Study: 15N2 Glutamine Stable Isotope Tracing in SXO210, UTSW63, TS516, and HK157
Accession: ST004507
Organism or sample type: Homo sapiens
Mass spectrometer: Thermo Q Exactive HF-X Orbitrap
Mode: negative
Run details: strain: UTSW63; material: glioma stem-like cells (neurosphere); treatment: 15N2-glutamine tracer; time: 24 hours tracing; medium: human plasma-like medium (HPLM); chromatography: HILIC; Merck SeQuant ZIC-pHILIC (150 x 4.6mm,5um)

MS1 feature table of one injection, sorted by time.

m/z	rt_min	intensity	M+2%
163.061	1.09	4.0e5	-
224.847	1.09	2.7e5	-
846.587	1.09	1.0e5	-
169.030	1.09	8.9e4	-
284.925	1.11	5.9e5	-
488.878	1.11	5.5e5	-
205.159	1.11	5.4e5	-
321.174	1.11	4.9e5	-
209.085	1.11	4.7e5	-
473.282	1.11	4.5e5	-
494.868	1.11	4.1e5	-
239.059	1.11	3.7e5	-
242.176	1.11	2.9e5	-
277.184	1.11	2.9e5	-
305.248	1.11	2.9e5	-
241.049	1.11	2.9e5	-
295.137	1.11	2.9e5	-
149.994	1.11	2.6e5	-
248.973	1.11	2.6e5	-
223.028	1.11	2.6e5	-
269.212	1.11	2.4e5	-
466.847	1.11	2.4e5	-
269.131	1.11	2.3e5	-
416.022	1.11	2.1e5	-
381.228	1.11	2.1e5	-
309.279	1.11	2.1e5	-
464.850	1.11	2.1e5	-
353.200	1.11	1.8e5	-
186.113	1.11	1.7e5	-
301.166	1.11	1.6e5	-
820.571	1.11	1.5e5	-
267.119	1.11	1.4e5	-
468.844	1.11	1.2e5	-
764.524	1.11	1.2e5	-
307.158	1.11	1.2e5	-
868.607	1.11	1.1e5	-
291.163	1.11	9.4e4	-
300.893	1.11	8.5e4	-
702.508	1.12	6.6e5	-
269.248	1.12	6.2e5	-
861.550	1.12	5.5e5	-
293.179	1.12	5.5e5	-
844.607	1.12	5.0e5	-
863.566	1.12	4.8e5	-
742.539	1.12	4.8e5	-
309.153	1.12	4.4e5	-
279.163	1.12	4.1e5	-
232.037	1.12	4.0e5	-
323.168	1.12	3.7e5	-
309.174	1.12	3.6e5	-
665.303	1.12	3.6e5	-
835.534	1.12	3.1e5	-
786.529	1.12	2.9e5	-
307.264	1.12	2.7e5	-
267.233	1.12	2.6e5	-
768.555	1.12	2.6e5	-
183.012	1.12	2.5e5	-
303.233	1.12	2.1e5	-
337.184	1.12	2.0e5	-
733.502	1.12	2.0e5	-
724.529	1.12	1.9e5	-
698.513	1.12	1.9e5	-
728.560	1.12	1.9e5	-
778.576	1.12	1.8e5	-
770.571	1.12	1.7e5	-
421.226	1.12	1.5e5	-
780.591	1.12	1.4e5	-
299.201	1.12	1.4e5	-
740.524	1.12	1.3e5	-
804.612	1.12	1.3e5	-
915.597	1.12	1.3e5	-
749.532	1.12	1.2e5	-
252.073	1.12	1.1e5	-
70.817	1.12	1.1e5	-
687.111	1.12	1.1e5	-
275.168	1.12	1.1e5	-
307.195	1.12	1.0e5	-
810.529	1.12	9.9e4	-
367.358	1.12	8.7e4	-
796.586	1.12	8.2e4	-
77.793	1.12	7.9e4	-
129.019	1.12	6.7e4	-
77.588	1.12	5.5e4	-
236.096	1.14	5.9e5	-
812.545	1.14	3.8e5	-
840.576	1.14	3.8e5	-
752.560	1.14	3.6e5	27
744.556	1.14	3.4e5	-
750.544	1.14	3.4e5	-
766.539	1.14	3.1e5	-
816.576	1.14	3.1e5	-
814.561	1.14	2.8e5	-
846.623	1.14	2.7e5	-
700.529	1.14	2.5e5	-
716.523	1.14	2.3e5	-
224.849	1.14	2.3e5	-
726.544	1.14	2.2e5	-
688.492	1.14	2.1e5	-
838.560	1.14	2.1e5	-
719.487	1.14	1.9e5	-
160.015	1.14	1.9e5	-
722.513	1.14	1.9e5	-
291.200	1.14	1.7e5	-
75.009	1.14	1.7e5	-
883.534	1.14	1.7e5	-
760.513	1.14	1.7e5	-
911.565	1.14	1.6e5	-
859.534	1.14	1.5e5	-
748.528	1.14	1.5e5	-
353.215	1.14	1.5e5	-
764.545	1.14	1.5e5	-
277.217	1.14	1.3e5	-
291.079	1.14	1.3e5	-
913.581	1.14	1.2e5	-
773.534	1.14	1.1e5	-
870.622	1.14	1.1e5	-
761.581	1.14	1.1e5	-
337.205	1.14	1.1e5	-
662.477	1.14	9.9e4	-
208.207	1.14	9.6e4	-
462.853	1.14	8.8e4	-
321.210	1.14	8.7e4	-
491.868	1.14	7.7e4	-
163.076	1.14	7.1e4	-
255.226	1.16	5.4e5	-
183.012	1.16	1.9e5	-
225.186	1.16	1.9e5	-
299.259	1.16	1.5e5	-
328.249	1.16	1.4e5	-
714.508	1.16	1.4e5	-
256.192	1.16	1.4e5	-
220.037	1.16	1.2e5	-
269.139	1.16	9.5e4	-
187.026	1.16	6.6e4	-
204.088	1.18	6.8e5	-
270.207	1.18	2.9e5	-
213.186	1.18	2.1e5	-
96.960	1.18	1.9e5	-
193.026	1.18	1.6e5	-
127.113	1.18	1.3e5	-
255.245	1.18	1.2e5	-
317.250	1.18	1.2e5	-
276.069	1.20	2.0e5	-
245.139	1.20	9.4e4	-
155.009	1.20	8.4e4	-
173.118	1.20	7.9e4	-
206.084	1.20	7.8e4	-
325.076	1.20	6.6e4	-
136.044	1.20	6.3e4	-
891.589	1.20	6.1e4	-
305.160	1.22	2.0e5	-
251.141	1.22	1.9e5	-
165.040	1.22	1.8e5	-
107.956	1.22	1.8e5	-
129.055	1.22	1.8e5	-
86.025	1.22	1.3e5	-
213.005	1.22	9.9e4	-
126.019	1.22	9.5e4	-
241.181	1.22	8.2e4	-
142.051	1.22	6.2e4	-
171.102	1.24	5.9e5	-
213.018	1.24	3.1e5	-
212.078	1.24	2.0e5	-
415.233	1.24	1.5e5	-
271.228	1.24	1.4e5	-
717.527	1.24	9.3e4	-
187.097	1.24	8.3e4	-
193.090	1.24	6.2e4	-
162.982	1.24	5.8e4	-
256.160	1.24	5.3e4	-
158.989	1.24	5.2e4	-
263.047	1.26	2.0e5	-
221.131	1.26	1.9e5	-
155.071	1.26	7.6e4	-
99.045	1.26	4.9e4	-
245.935	1.28	4.9e5	-
165.979	1.28	2.6e5	-
185.154	1.28	1.8e5	-
185.014	1.28	1.0e5	-
249.059	1.28	7.4e4	-
580.362	1.28	6.0e4	-
171.139	1.30	4.7e5	-
124.974	1.30	2.1e5	-
253.144	1.30	9.9e4	-
108.983	1.30	6.3e4	-
321.028	1.30	6.0e4	-
170.028	1.31	4.1e5	-
276.111	1.31	2.1e5	-
102.064	1.31	1.8e5	-
237.124	1.31	6.3e4	-
152.035	1.31	5.9e4	-
145.015	1.33	1.1e5	-
117.055	1.33	5.7e4	-
379.252	1.33	5.5e4	-
255.307	1.35	1.9e5	-
272.186	1.35	1.7e5	-
127.003	1.35	1.0e5	-
348.275	1.35	1.0e5	-
204.005	1.35	8.0e4	-
135.045	1.35	6.7e4	-
